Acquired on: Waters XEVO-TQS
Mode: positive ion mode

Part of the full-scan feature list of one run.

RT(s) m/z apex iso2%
448 359.401 1.3e8 -
448 359.465 1.3e8 -
448 359.657 1.3e8 -
448 590.139 1.3e8 -
448 361.193 1.3e8 -
448 361.257 1.3e8 -
448 359.849 1.3e8 -
448 360.233 1.3e8 -
448 590.203 1.3e8 -
448 605.821 1.3e8 -
448 604.220 1.3e8 -
448 590.267 1.3e8 -
448 590.331 1.3e8 -
450 268.513 1.3e8 -
450 268.641 1.3e8 -
450 268.578 1.3e8 -
450 269.346 1.3e8 -
450 269.282 1.3e8 -
452 269.410 1.3e8 -
452 145.112 1.3e8 -
452 145.048 1.3e8 -
452 144.984 1.3e8 -
452 144.920 1.3e8 -
452 144.856 1.3e8 -
452 144.408 1.3e8 -
452 144.792 1.3e8 -
452 144.728 1.3e8 -
452 144.664 1.3e8 -
452 144.600 1.3e8 -
452 144.536 1.3e8 -
452 144.472 1.3e8 -
454 146.776 1.3e8 -
456 359.273 1.3e8 -
456 145.176 1.3e8 -
456 146.840 1.3e8 -
458 604.860 1.3e8 -
458 605.052 1.3e8 -
458 604.604 1.3e8 -
458 604.668 1.3e8 -
458 604.732 1.3e8 -
458 604.796 1.3e8 -
458 147.032 1.3e8 -
458 146.712 1.3e8 -
460 732.359 1.3e8 -
460 605.180 1.3e8 -
460 605.116 1.3e8 -
460 604.924 1.3e8 -
460 604.988 1.3e8 -
460 144.344 1.3e8 -
460 775.690 1.3e8 -
460 775.754 1.3e8 -
460 775.818 1.3e8 -
460 776.202 1.3e8 -
460 776.266 1.3e8 -
460 776.330 1.3e8 -
460 776.394 1.3e8 -
460 146.904 1.3e8 -
460 146.968 1.3e8 -
460 146.648 1.3e8 -
462 731.655 1.3e8 -
462 731.719 1.3e8 -
462 731.783 1.3e8 -
462 731.847 1.3e8 -
462 731.911 1.3e8 -
462 731.975 1.3e8 -
462 732.039 1.3e8 -
462 732.103 1.3e8 -
462 732.167 1.3e8 -
462 732.231 1.3e8 -
462 732.295 1.3e8 -
462 360.233 1.3e8 -
462 605.245 1.3e8 -
462 605.308 1.3e8 -
464 605.372 1.3e8 -
464 603.516 1.3e8 -
464 146.520 1.3e8 -
464 146.584 1.3e8 -
466 414.701 1.3e8 -
466 414.765 1.3e8 -
466 605.437 1.3e8 -
466 605.500 1.3e8 -
468 605.564 1.3e8 -
468 144.344 1.3e8 -
468 147.032 1.3e8 -
470 605.629 1.3e8 -
472 361.193 1.3e8 -
472 605.693 1.3e8 -
474 146.904 1.3e8 -
474 146.456 1.3e8 -
474 147.096 1.3e8 -
476 645.248 1.3e8 -
476 605.756 1.3e8 -
478 644.992 1.3e8 -
478 146.392 1.3e8 -
480 645.056 1.3e8 -
480 644.928 1.3e8 -
480 359.337 1.3e8 -
480 605.821 1.3e8 -
480 147.160 1.3e8 -
482 644.864 1.3e8 -
